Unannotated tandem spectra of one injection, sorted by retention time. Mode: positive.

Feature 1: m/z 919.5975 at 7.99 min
Ion m/z,int
307.2637,1
308.2654,1
919.5977,100

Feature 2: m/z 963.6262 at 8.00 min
Ion m/z,int
308.2659,4
831.5423,11
832.5424,7
963.6257,100

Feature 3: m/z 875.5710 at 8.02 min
Ion m/z,int
307.2634,1
308.2655,1
875.5718,100

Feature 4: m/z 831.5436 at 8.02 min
Ion m/z,int
831.5450,100

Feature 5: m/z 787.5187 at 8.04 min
Ion m/z,int
787.5190,100

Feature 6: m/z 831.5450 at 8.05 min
Ion m/z,int
307.2637,1
831.5456,100

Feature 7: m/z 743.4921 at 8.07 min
Ion m/z,int
743.4920,100

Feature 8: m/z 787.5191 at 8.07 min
Ion m/z,int
140.0661,1
307.2622,1
308.2746,1
333.2336,1
787.5186,100

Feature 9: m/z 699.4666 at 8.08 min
Ion m/z,int
699.4655,100

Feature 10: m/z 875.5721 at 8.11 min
Ion m/z,int
307.2594,1
875.5711,100

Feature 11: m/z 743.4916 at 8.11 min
Ion m/z,int
743.4916,100

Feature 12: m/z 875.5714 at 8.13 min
Ion m/z,int
307.2587,3
743.4925,4
787.5257,2
875.5726,100

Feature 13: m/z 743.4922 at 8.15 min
Ion m/z,int
743.4921,100

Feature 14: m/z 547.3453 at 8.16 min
Ion m/z,int
119.0842,3
283.2612,12
284.2670,5
307.2635,13
547.3440,100

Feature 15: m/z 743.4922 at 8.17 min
Ion m/z,int
743.4922,100

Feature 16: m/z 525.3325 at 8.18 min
Ion m/z,int
283.2628,6
523.3596,100
525.3300,71

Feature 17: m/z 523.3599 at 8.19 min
Ion m/z,int
283.2622,11
284.2697,4
523.3602,100

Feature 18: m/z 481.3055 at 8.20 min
Ion m/z,int
89.0573,1
283.2612,19
284.2641,5
478.8000,1
479.3344,28
481.3038,100

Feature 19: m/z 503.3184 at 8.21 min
Ion m/z,int
283.2616,9
503.3185,100

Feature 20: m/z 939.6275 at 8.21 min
Ion m/z,int
133.0856,1
283.2625,3
284.2625,1
939.6238,100

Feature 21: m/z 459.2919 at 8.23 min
Ion m/z,int
256.2625,14
283.2605,59
284.2654,25
457.3514,18
459.2921,100

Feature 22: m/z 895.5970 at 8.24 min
Ion m/z,int
283.2615,1
284.2656,1
895.5973,100

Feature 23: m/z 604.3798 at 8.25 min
Ion m/z,int
254.8197,8
307.2607,12
308.2650,6
309.2758,6
604.3799,100

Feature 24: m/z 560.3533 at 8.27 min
Ion m/z,int
133.0844,1
144.0770,1
196.0872,1
247.2397,1
307.2550,1
309.2774,10
310.2769,2
560.3522,100

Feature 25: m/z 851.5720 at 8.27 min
Ion m/z,int
80.9470,1
217.1006,1
283.2624,1
285.2681,1
309.2771,1
538.3391,4
538.8472,1
539.3392,1
659.2844,5
660.2877,2
661.3016,1
717.2637,1
851.5706,100

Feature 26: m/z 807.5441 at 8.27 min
Ion m/z,int
283.2608,1
284.2610,1
807.5446,100

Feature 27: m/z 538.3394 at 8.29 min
Ion m/z,int
132.9849,1
149.1297,1
256.2630,2
284.2956,1
309.2765,6
311.2886,1
535.3345,1
536.3307,1
538.3391,100

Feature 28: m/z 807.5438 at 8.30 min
Ion m/z,int
254.8283,2
516.3243,3
807.5441,100

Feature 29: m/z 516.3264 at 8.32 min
Ion m/z,int
256.2637,3
257.2635,2
283.2608,2
309.2797,12
310.2776,3
513.5112,2
514.3460,1
516.3253,100

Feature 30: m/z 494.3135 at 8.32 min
Ion m/z,int
133.0848,1
152.0571,1
309.2756,11
310.2787,3
491.8099,2
494.3124,100

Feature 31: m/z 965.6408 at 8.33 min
Ion m/z,int
89.0580,1
309.2786,1
310.2798,2
965.6392,100

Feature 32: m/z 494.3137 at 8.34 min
Ion m/z,int
107.0850,5
309.2793,9
494.3112,100

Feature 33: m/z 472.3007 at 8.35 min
Ion m/z,int
140.0668,9
309.2806,19
354.0656,11
469.2971,10
472.2994,100

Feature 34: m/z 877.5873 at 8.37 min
Ion m/z,int
309.2777,1
310.2796,1
877.5876,100

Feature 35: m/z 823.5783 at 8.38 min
Ion m/z,int
89.0578,4
133.0850,11
177.1105,3
309.2778,66
310.2820,2
353.3014,3
811.5789,3
823.5767,100

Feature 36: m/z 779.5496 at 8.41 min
Ion m/z,int
89.0592,1
133.0844,1
177.1127,1
309.2779,24
310.2813,2
767.5535,1
779.5497,100

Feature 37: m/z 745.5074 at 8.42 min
Ion m/z,int
745.5073,100

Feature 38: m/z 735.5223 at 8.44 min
Ion m/z,int
133.0854,1
309.2782,9
310.2809,1
379.3188,2
401.2999,1
735.5239,100

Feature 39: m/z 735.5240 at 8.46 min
Ion m/z,int
133.0800,5
309.2767,8
732.4337,4
735.5260,100

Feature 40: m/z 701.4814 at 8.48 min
Ion m/z,int
354.0722,4
699.4635,2
701.4821,100

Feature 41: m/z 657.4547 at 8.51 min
Ion m/z,int
657.4570,100

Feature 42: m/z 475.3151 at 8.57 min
Ion m/z,int
120.9650,14
153.0889,4
171.0974,22
233.0888,5
251.0638,100
252.0665,7
363.1888,23
364.1911,6
475.3154,21

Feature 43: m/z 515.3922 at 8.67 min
Ion m/z,int
256.2610,21
257.2623,2
283.2596,13
512.5037,7
513.5079,7
515.3923,100

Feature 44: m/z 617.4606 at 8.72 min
Ion m/z,int
269.9366,3
289.9445,3
331.9548,5
351.9599,4
352.9394,2
353.9554,2
391.9760,2
393.9708,13
413.9794,6
415.9755,8
455.9876,9
457.9840,3
475.9936,11
477.9888,19
478.9774,2
540.0049,54
558.0173,16
617.4603,100

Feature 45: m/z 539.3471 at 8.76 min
Ion m/z,int
184.8874,3
256.2614,9
267.0004,3
281.2870,3
282.2757,5
283.2604,4
284.2927,12
299.3059,3
311.2929,21
312.2967,4
539.3461,100

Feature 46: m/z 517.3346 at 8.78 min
Ion m/z,int
107.9625,4
311.2874,8
515.3496,5
517.3336,100

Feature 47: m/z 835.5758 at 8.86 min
Ion m/z,int
311.2937,1
312.2983,1
833.5603,1
835.5772,100

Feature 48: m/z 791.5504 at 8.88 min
Ion m/z,int
311.2946,1
312.2995,1
789.5306,2
791.5493,100

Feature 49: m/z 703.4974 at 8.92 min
Ion m/z,int
703.4974,100

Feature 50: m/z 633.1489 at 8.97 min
Ion m/z,int
207.0314,2
223.0626,2
224.0621,1
225.0593,3
266.9972,1
281.0496,1
286.0124,2
299.0589,2
301.0578,2
355.0707,3
356.0674,2
357.0673,9
358.0667,2
359.0627,1
372.1012,2
373.0978,3
431.0822,2
633.1497,100

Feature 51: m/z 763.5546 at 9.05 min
Ion m/z,int
177.1082,1
763.5543,100

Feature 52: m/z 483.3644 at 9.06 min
Ion m/z,int
80.9472,6
184.8854,15
283.2546,6
284.2707,9
483.3632,100

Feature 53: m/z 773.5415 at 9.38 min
Ion m/z,int
190.9025,5
284.8134,6
773.5419,100

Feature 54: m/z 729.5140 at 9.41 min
Ion m/z,int
184.8868,3
284.8086,4
344.7748,2
685.4413,9
686.4282,5
727.4868,2
729.5150,100

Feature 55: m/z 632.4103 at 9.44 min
Ion m/z,int
227.1965,21
284.8090,7
632.4105,100

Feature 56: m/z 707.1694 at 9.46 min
Ion m/z,int
149.0430,1
184.8864,2
223.0616,2
225.0557,1
281.0502,3
283.0515,1
284.8144,2
286.0099,2
287.0085,1
343.0127,1
355.0679,3
356.0711,3
357.0682,5
358.0669,2
359.0266,2
361.0264,1
432.0835,1
707.1689,100

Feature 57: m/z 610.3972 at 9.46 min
Ion m/z,int
184.8856,2
223.0621,2
227.1989,9
283.2598,3
355.0698,3
610.3962,100

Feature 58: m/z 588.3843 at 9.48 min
Ion m/z,int
184.8827,1
227.1978,12
228.2002,1
284.8131,1
393.9834,1
558.0219,4
559.0161,1
586.0489,2
588.3841,100

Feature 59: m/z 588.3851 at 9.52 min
Ion m/z,int
80.9452,5
227.1992,8
242.8471,5
558.0160,22
559.0183,9
588.3847,100

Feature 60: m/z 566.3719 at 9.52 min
Ion m/z,int
184.8900,1
227.1988,5
282.2755,2
283.2576,1
284.2916,2
284.8119,3
310.3136,2
311.2972,2
312.3032,1
566.3698,100

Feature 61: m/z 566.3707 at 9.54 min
Ion m/z,int
80.9463,2
140.0681,3
184.8864,6
227.2008,5
282.2822,5
283.2789,4
284.2924,6
285.3052,2
311.2925,8
312.3241,5
313.3298,3
566.3702,100

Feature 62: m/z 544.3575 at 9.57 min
Ion m/z,int
80.9452,2
140.0654,3
184.8899,2
210.1830,2
227.2002,2
256.2620,2
283.2621,3
312.2963,2
541.5436,2
544.3571,100

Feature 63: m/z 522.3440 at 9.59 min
Ion m/z,int
184.8850,7
190.8987,12
227.2007,8
283.2614,4
354.0809,4
357.1554,4
522.3447,100

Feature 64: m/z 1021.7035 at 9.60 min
Ion m/z,int
190.9068,1
227.2010,4
228.2048,1
284.8130,1
546.6429,1
1017.7607,1
1021.7042,100

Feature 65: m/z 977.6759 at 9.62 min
Ion m/z,int
227.1998,3
228.2037,1
284.8159,1
977.6767,100

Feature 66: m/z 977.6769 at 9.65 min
Ion m/z,int
227.2003,2
228.2015,1
546.6417,1
977.6769,100

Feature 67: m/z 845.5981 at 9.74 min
Ion m/z,int
227.1989,1
228.2027,1
845.5971,100

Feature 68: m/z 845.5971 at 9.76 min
Ion m/z,int
227.1983,1
228.2021,1
845.5976,100

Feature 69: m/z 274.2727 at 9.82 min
Ion m/z,int
102.0880,6
106.0859,6
254.2472,13
256.2627,13
257.2639,6
274.2740,100

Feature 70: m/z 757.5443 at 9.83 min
Ion m/z,int
757.5441,100

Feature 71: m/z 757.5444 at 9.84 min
Ion m/z,int
227.1990,1
757.5446,100

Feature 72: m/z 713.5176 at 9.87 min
Ion m/z,int
713.5178,100

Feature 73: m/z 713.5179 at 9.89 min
Ion m/z,int
713.5183,100

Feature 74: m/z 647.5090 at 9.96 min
Ion m/z,int
80.9473,11
147.1161,15
184.8894,12
190.9002,13
227.1994,100
228.2011,39
284.8117,14
347.1757,21
385.2186,16
441.2892,55
442.2954,13
591.4034,20
592.3924,11

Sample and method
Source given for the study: Marine Sediment
Instrument: impact
Sample: method: C18 RP-UHPLC, positive mode, Bruker maXis Impact; extract: 50% methanol; material: marine reef sediment
Study: SEED Sediment Samples Dec 2018
Repository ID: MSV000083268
